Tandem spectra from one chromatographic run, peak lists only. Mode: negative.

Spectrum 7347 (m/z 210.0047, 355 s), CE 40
61.9873 / 100

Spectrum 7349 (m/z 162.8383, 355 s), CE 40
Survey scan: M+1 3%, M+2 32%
162.8383 / 100; 162.8812 / 1; 162.8877 / 2; 162.9022 / 1

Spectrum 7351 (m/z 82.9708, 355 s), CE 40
69.6640 / 100; 72.5447 / 92

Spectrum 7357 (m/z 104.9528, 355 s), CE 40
52.9266 / 36; 92.9588 / 100

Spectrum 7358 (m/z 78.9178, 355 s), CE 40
78.8969 / 1; 78.9177 / 100; 78.9581 / 10

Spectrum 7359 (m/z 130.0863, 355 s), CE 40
61.9875 / 20; 88.0398 / 10; 102.9875 / 11; 130.0867 / 100

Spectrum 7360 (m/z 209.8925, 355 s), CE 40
61.9873 / 100

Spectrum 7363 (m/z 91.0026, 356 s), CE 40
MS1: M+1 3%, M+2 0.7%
91.0276 / 100

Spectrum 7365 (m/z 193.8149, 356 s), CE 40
158.8459 / 10; 160.8414 / 100; 193.8151 / 4

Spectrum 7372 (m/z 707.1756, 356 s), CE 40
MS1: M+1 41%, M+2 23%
74.0058 / 24; 91.0549 / 22; 106.8625 / 8; 140.0352 / 16; 192.0492 / 11; 211.0212 / 12; 229.1333 / 63; 238.0303 / 9; 255.1145 / 19; 285.1064 / 29; 329.0897 / 100; 330.0918 / 17; 333.0987 / 9; 362.9500 / 9; 373.0820 / 40; 426.1411 / 18; 663.1843 / 22; 707.1721 / 72

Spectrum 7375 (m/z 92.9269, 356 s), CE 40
51.5216 / 1; 73.5758 / 1; 80.0599 / 1; 92.9269 / 100

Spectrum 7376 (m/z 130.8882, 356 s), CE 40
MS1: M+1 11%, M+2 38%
102.9864 / 1; 115.9184 / 1; 130.8882 / 100

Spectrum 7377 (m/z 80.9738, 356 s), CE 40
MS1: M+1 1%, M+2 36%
80.9157 / 100

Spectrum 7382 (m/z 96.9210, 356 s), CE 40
56.9475 / 6; 78.9579 / 100; 96.9207 / 48

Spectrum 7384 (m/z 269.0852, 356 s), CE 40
61.9871 / 16; 92.9268 / 23; 94.9234 / 21; 138.9188 / 6; 152.8829 / 4; 155.8811 / 6; 155.9101 / 100; 155.9880 / 7; 156.9095 / 7; 205.1224 / 17; 217.2413 / 4; 269.0845 / 67

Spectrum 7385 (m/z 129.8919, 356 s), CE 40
58.0614 / 5; 61.9872 / 9; 85.0643 / 5; 129.8918 / 100

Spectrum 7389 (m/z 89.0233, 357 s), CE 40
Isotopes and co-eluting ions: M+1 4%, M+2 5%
71.0129 / 2; 87.0080 / 1; 89.0233 / 100

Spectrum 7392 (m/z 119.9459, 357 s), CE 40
61.9872 / 100; 92.9588 / 6; 119.9457 / 5

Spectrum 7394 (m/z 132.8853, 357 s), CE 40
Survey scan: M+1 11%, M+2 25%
92.0249 / 3; 99.9259 / 2; 115.9205 / 2; 132.8860 / 100

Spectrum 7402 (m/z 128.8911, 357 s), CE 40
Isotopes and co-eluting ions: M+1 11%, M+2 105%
61.9873 / 2; 88.0383 / 1; 128.8912 / 100

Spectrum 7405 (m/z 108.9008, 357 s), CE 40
108.9001 / 100

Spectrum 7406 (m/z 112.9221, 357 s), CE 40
50.8626 / 8; 51.4723 / 8; 52.2650 / 7; 68.9945 / 26; 79.4464 / 8; 102.9861 / 12; 112.9221 / 100

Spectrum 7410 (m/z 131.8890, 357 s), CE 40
115.9188 / 17; 118.6438 / 6; 131.8890 / 100

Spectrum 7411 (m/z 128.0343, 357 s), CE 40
61.9872 / 29; 75.8767 / 10; 128.0343 / 100

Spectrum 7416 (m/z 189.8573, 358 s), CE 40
61.9872 / 16; 143.8642 / 100; 145.8608 / 10; 161.8743 / 12; 189.8577 / 11

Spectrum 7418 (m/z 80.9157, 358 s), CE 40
75.8994 / 1; 80.9157 / 100

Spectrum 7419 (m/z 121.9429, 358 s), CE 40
61.9872 / 100; 94.0296 / 9; 94.9557 / 14

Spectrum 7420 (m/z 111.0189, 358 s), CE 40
60.0825 / 15; 68.9944 / 39; 80.1013 / 15; 111.0185 / 100

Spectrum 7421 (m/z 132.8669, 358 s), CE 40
92.0248 / 7; 108.0827 / 3; 115.9193 / 7; 132.8663 / 100

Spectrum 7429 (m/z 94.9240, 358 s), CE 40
78.9579 / 23; 94.9239 / 100

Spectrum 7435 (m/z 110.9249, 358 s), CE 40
68.9946 / 24; 80.0490 / 7; 95.8540 / 8; 110.9253 / 100

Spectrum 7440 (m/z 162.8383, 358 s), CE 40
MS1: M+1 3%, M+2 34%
162.7883 / 1; 162.8384 / 100; 162.8618 / 3; 162.9027 / 1

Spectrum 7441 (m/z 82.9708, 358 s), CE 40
70.4449 / 87; 80.0527 / 100

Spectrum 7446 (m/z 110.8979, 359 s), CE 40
68.9947 / 81; 110.8979 / 100

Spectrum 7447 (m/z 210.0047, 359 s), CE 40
61.9872 / 100

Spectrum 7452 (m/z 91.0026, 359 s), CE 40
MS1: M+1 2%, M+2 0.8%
62.1035 / 100

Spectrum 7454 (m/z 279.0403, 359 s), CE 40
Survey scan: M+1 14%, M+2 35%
61.9874 / 28; 69.0332 / 17; 71.0490 / 34; 74.9611 / 28; 121.0283 / 19; 121.9484 / 21; 128.8903 / 10; 131.0234 / 63; 133.0204 / 13; 134.0362 / 7; 137.9437 / 32; 147.0076 / 9; 149.0959 / 8; 165.9394 / 100; 166.9397 / 7; 221.0814 / 84; 222.0818 / 8; 279.0387 / 32

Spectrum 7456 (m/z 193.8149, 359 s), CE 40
158.8457 / 10; 160.8413 / 100; 193.8148 / 4

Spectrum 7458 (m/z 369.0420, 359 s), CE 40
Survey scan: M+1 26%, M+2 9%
51.9678 / 5; 59.0123 / 5; 61.9873 / 74; 78.9582 / 7; 132.8830 / 7; 148.9680 / 17; 164.9639 / 53; 165.9630 / 9; 183.0111 / 29; 184.0169 / 6; 199.0056 / 24; 221.0261 / 100; 222.0264 / 16; 243.2419 / 6; 303.0633 / 6

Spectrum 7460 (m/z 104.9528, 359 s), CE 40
50.0194 / 66; 57.9890 / 66; 61.9736 / 72; 64.0386 / 67; 72.9920 / 82; 73.0017 / 66; 74.9799 / 83; 76.9775 / 100; 83.1068 / 66; 95.1332 / 73; 95.8919 / 81

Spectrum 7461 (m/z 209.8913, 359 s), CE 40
61.9873 / 100

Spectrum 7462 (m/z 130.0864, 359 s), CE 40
61.9872 / 22; 130.0869 / 100

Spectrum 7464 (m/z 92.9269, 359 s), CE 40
92.9269 / 100; 93.0337 / 2

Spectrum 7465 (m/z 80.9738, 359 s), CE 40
54.0668 / 100

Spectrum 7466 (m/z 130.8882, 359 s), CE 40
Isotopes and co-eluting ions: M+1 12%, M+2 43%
115.9192 / 1; 130.8883 / 100

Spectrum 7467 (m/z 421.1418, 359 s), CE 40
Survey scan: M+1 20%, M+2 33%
128.8912 / 47; 130.8882 / 100; 132.8859 / 21; 252.8956 / 16

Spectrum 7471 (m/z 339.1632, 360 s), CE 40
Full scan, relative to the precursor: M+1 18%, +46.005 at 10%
138.9180 / 2; 183.0113 / 54; 184.0166 / 9; 197.0246 / 4; 339.1608 / 100

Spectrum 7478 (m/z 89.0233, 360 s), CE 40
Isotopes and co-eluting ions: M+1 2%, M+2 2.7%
71.0127 / 2; 80.0617 / 1; 87.0076 / 2; 89.0233 / 100

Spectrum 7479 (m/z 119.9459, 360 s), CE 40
61.9872 / 100

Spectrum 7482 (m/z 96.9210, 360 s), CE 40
66.0357 / 6; 78.9581 / 100; 84.0268 / 6; 96.9210 / 83

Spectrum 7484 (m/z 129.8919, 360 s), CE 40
61.9872 / 10; 74.8820 / 5; 85.0654 / 6; 129.8919 / 100

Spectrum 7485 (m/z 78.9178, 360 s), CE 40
78.9178 / 100; 78.9580 / 6

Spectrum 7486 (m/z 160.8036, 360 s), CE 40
125.8724 / 96; 143.8640 / 100

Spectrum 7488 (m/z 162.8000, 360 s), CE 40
127.8697 / 100

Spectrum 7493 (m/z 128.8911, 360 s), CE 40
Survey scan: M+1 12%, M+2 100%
61.9871 / 3; 128.8913 / 100

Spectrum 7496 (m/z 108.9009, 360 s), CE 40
98.0090 / 25; 108.9005 / 100

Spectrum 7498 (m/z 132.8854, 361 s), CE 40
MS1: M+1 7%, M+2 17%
92.0245 / 5; 99.9252 / 2; 115.9196 / 4; 132.8857 / 100

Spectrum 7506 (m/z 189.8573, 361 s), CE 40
61.9873 / 17; 143.8643 / 100; 145.8616 / 13; 161.8752 / 13; 189.8579 / 12

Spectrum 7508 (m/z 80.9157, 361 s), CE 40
80.9157 / 100

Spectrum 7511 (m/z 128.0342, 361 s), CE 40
53.8906 / 9; 57.1828 / 11; 61.9872 / 31; 62.7654 / 9; 80.1504 / 10; 100.6145 / 9; 128.0342 / 100

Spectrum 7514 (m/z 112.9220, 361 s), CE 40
59.1986 / 15; 68.9944 / 40; 84.6513 / 18; 111.3511 / 18; 112.9216 / 100

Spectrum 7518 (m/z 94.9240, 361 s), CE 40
78.9578 / 13; 94.9239 / 100

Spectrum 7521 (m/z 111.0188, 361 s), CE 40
68.9947 / 55; 91.0329 / 17; 106.9308 / 18; 111.0205 / 100

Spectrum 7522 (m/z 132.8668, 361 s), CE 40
92.0242 / 6; 99.9248 / 5; 115.9193 / 7; 132.8664 / 100

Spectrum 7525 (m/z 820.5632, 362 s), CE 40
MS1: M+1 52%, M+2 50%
61.9871 / 21; 78.9579 / 9; 281.2485 / 100; 282.2537 / 13; 770.5684 / 37; 771.5509 / 13

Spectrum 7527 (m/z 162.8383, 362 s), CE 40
162.8384 / 100; 162.8893 / 1; 162.9034 / 1

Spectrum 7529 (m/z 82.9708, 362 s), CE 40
50.9331 / 73; 57.0491 / 76; 72.0616 / 84; 72.9598 / 76; 79.9186 / 81; 80.0713 / 100

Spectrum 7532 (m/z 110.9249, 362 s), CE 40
68.9946 / 38; 80.0617 / 15; 110.9247 / 100

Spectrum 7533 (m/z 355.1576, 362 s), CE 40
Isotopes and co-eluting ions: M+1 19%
79.9560 / 19; 92.9271 / 15; 183.0116 / 96; 184.0152 / 19; 185.0075 / 13; 199.0067 / 100; 200.0103 / 19; 295.1376 / 12; 297.1137 / 21; 303.0717 / 31; 303.1424 / 13

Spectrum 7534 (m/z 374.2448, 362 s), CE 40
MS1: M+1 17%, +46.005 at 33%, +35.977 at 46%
151.0750 / 2; 232.1092 / 6; 290.1862 / 3; 303.0820 / 3; 374.2454 / 100

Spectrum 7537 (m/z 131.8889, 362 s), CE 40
50.9766 / 6; 74.0967 / 7; 115.9203 / 26; 131.8888 / 100

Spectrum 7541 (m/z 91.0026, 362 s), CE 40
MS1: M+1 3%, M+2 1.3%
52.1252 / 100; 80.0460 / 84

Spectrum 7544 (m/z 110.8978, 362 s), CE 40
68.9944 / 70; 110.8980 / 100

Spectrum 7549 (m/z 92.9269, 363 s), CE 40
92.9270 / 100

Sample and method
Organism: Homo sapiens
Acquired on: Thermo Orbitrap Exploris 120
Method: negative ion mode, C18
Material: whole blood
Run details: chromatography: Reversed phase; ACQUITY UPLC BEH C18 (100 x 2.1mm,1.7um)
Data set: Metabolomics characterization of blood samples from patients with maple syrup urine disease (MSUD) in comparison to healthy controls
